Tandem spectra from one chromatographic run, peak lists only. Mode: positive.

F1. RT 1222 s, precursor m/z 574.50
133.0872 17.70;
147.0804 20.80;
279.2335 28.05;
403.1477 44.34;
519.4068 17.18;
521.4216 42.04;
550.3832 28.20;
550.6280 100.00;
551.3814 30.27;
551.6327 42.68;
556.4425 52.20;
557.3845 18.63;
557.4540 25.83;
558.3906 17.49;
559.2875 18.62;
559.4677 59.13;
560.4737 26.93;
561.3011 25.05;
561.4891 28.81;
562.3167 25.12;
563.3334 24.83;
563.4186 22.86;
565.3569 22.49;
567.3306 24.33;
569.4333 26.05;
570.4481 32.86;
571.3453 34.99;
572.3486 17.13

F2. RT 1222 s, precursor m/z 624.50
184.0724 22.33;
221.0829 15.59;
355.0664 58.89;
356.0700 18.66;
357.0673 15.34;
441.0990 17.05;
575.2533 13.81;
600.4628 55.42;
601.4651 42.43;
603.3789 18.19;
604.4282 17.43;
605.3632 18.96;
605.4467 16.69;
607.4510 14.67;
609.4492 33.94;
610.1801 100.00;
611.1769 47.31;
612.1839 51.27;
613.1866 46.70;
614.1844 20.58;
614.4741 16.55;
615.4397 31.86;
616.4310 23.71;
617.4291 39.14;
619.3961 22.83;
619.4785 33.50;
621.3929 81.54;
622.4006 33.69

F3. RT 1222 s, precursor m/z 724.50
184.0731 77.00;
185.0757 6.15;
425.2097 2.86;
441.1890 5.00;
652.4150 2.61;
654.4318 5.87;
666.4738 2.65;
682.4610 6.46;
683.4655 2.99;
701.5552 4.95;
702.5429 11.18;
703.4109 2.90;
703.5770 100.00;
704.4384 5.17;
704.5753 49.29;
705.4698 3.54;
705.5704 11.07;
707.4490 2.80;
708.4706 4.97;
709.4496 11.80;
710.4542 7.47;
711.4799 15.98;
712.4852 8.34;
713.4992 23.83;
714.5013 11.20;
715.4991 7.42;
717.4843 3.87;
722.5187 4.62

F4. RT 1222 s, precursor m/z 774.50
184.0735 97.95;
425.2175 54.69;
441.1871 43.68;
672.5256 59.28;
751.6078 32.86;
752.5156 49.78;
753.4694 94.29;
754.4555 54.25;
757.4327 34.45;
757.5017 30.03;
758.2253 78.71;
758.5810 100.00;
759.2246 84.42;
759.4838 58.59;
759.5649 45.83;
760.2369 97.46;
760.5403 40.16;
760.5928 39.97;
761.1989 41.33;
761.5547 90.38;
762.5261 42.72;
763.5604 65.77;
766.5323 38.84;
767.5013 40.26;
767.5566 46.00;
768.5026 44.60;
769.5093 34.45;
772.5370 60.35

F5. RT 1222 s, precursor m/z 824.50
184.0734 11.64;
403.2336 4.00;
425.2162 27.20;
426.2168 7.32;
441.1896 100.00;
442.1915 24.22;
443.1851 12.60;
552.5438 3.47;
741.5372 5.16;
743.5207 6.15;
800.5652 6.25;
801.4197 5.88;
801.5281 6.40;
802.5827 6.02;
803.4559 5.10;
803.6186 8.12;
804.5845 6.03;
808.5614 3.53;
809.4689 3.54;
810.5104 4.33;
811.5336 6.31;
812.5383 4.47;
813.5456 6.85;
814.5520 10.27;
815.5591 5.67;
816.5902 8.44;
817.5176 4.21;
819.5959 3.44

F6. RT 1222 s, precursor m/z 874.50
441.1875 43.92;
449.3042 29.22;
487.3420 38.11;
597.5225 34.67;
599.4961 33.62;
603.5309 54.00;
627.5504 35.77;
652.5005 41.58;
668.4997 28.81;
671.4130 34.11;
850.5811 37.26;
852.5408 35.67;
852.5947 52.25;
853.5591 37.23;
854.5929 41.67;
855.5331 100.00;
856.5578 68.55;
857.5234 55.27;
861.4868 28.42;
862.4233 32.86;
864.5859 29.79;
865.4768 38.89;
866.5408 45.02;
868.5176 35.89;
869.5552 41.82;
870.5045 59.96;
871.4906 36.04;
872.5334 92.09

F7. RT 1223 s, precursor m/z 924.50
441.1933 28.93;
503.3065 32.57;
527.1820 93.75;
528.1923 22.58;
627.5225 100.00;
628.5286 40.43;
636.4384 29.71;
692.3779 21.70;
714.3436 31.47;
887.5518 25.66;
901.5205 23.51;
904.5765 22.35;
905.5780 51.95;
906.2860 42.24;
907.2598 22.50;
907.5352 21.24;
907.6810 30.52;
908.2740 20.06;
908.4604 22.46;
909.2523 22.47;
909.5518 24.83;
910.5162 29.59;
911.6068 21.35;
912.5720 23.55;
917.5616 28.56;
921.5100 21.29;
922.0284 37.92;
922.6578 49.71

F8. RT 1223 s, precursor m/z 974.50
541.2668 38.96;
546.2661 39.31;
560.4911 32.79;
579.2510 32.98;
694.3576 32.30;
696.3665 34.50;
706.3658 42.82;
711.4621 32.50;
741.5484 33.37;
750.3524 31.54;
752.2762 33.40;
830.2686 30.71;
844.2355 53.08;
900.1931 36.55;
951.5239 33.23;
952.6382 61.08;
955.6141 37.65;
956.1667 37.67;
957.5778 32.98;
958.1779 100.00;
963.5979 47.27;
964.5083 33.28;
966.5031 56.79;
966.7008 66.55;
968.6221 71.44;
971.5709 37.96

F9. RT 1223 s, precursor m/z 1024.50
441.1879 43.41;
527.1880 42.36;
561.3235 35.84;
615.4539 40.55;
742.5557 32.62;
1001.0506 34.18;
1001.4214 47.88;
1001.5899 31.03;
1003.6381 75.34;
1004.6052 100.00;
1004.8929 41.46;
1005.6088 54.83;
1006.4585 31.10;
1007.1494 41.48;
1007.6116 41.16;
1007.9389 41.16;
1008.1317 61.77;
1009.6041 51.76;
1010.6173 48.10;
1010.6921 62.16;
1011.5912 41.58;
1015.2018 52.05;
1015.4208 34.59;
1017.5745 75.83;
1018.5979 75.88;
1018.8588 62.11;
1019.7155 62.11;
1022.3282 76.03

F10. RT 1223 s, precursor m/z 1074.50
741.5134 63.04;
974.1125 37.21;
1051.5547 27.61;
1051.6462 49.71;
1052.7300 22.11;
1054.9305 22.13;
1055.2214 27.66;
1055.5701 27.66;
1056.5706 22.14;
1057.2684 27.69;
1057.6167 55.81;
1058.6006 49.88;
1060.9957 33.30;
1062.3716 55.52;
1062.6847 41.99;
1063.6205 100.00;
1064.6237 33.76;
1065.7714 22.24;
1066.2278 33.37;
1066.5051 33.64;
1067.5978 22.27;
1067.7639 42.09;
1068.6752 22.28;
1069.5902 25.15;
1069.7677 22.29;
1069.9617 22.29;
1071.6569 61.33;
1072.9293 39.06

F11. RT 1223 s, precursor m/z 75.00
50.0163 2.75;
51.0236 3.71;
53.0018 10.40;
53.0378 6.62;
55.0526 5.28;
56.0506 3.39;
57.0587 2.43;
59.0488 100.00;
60.0462 8.14;
60.0799 3.27;
61.0274 9.14;
61.0421 3.30;
65.0359 4.17;
69.0435 12.16;
70.0631 11.96;
72.0417 3.85;
72.0790 6.62;
73.0635 3.61

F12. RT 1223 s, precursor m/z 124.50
58.0655 68.80;
59.0495 68.95;
59.0719 11.57;
60.0511 14.70;
65.0388 43.70;
67.0472 12.43;
72.0817 36.04;
73.0658 25.98;
77.0392 25.88;
79.0554 13.23;
81.0701 9.98;
89.0588 13.18;
91.0540 24.99;
93.0366 11.08;
93.0620 17.85;
100.0758 11.13;
107.0751 13.57;
108.0810 17.96;
109.0131 9.88;
109.0784 18.82;
114.0923 14.95;
115.0516 10.14;
117.0757 12.60;
118.0878 100.00;
119.0888 12.17;
120.0809 8.98;
121.0298 31.71;
122.0993 19.54

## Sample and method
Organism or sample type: Homo sapiens
Instrument: TripleTOF 5600+
Sample: method: SWATH positive mode; clinical group: NASH with hepatocellular carcinoma; material: serum
Dataset: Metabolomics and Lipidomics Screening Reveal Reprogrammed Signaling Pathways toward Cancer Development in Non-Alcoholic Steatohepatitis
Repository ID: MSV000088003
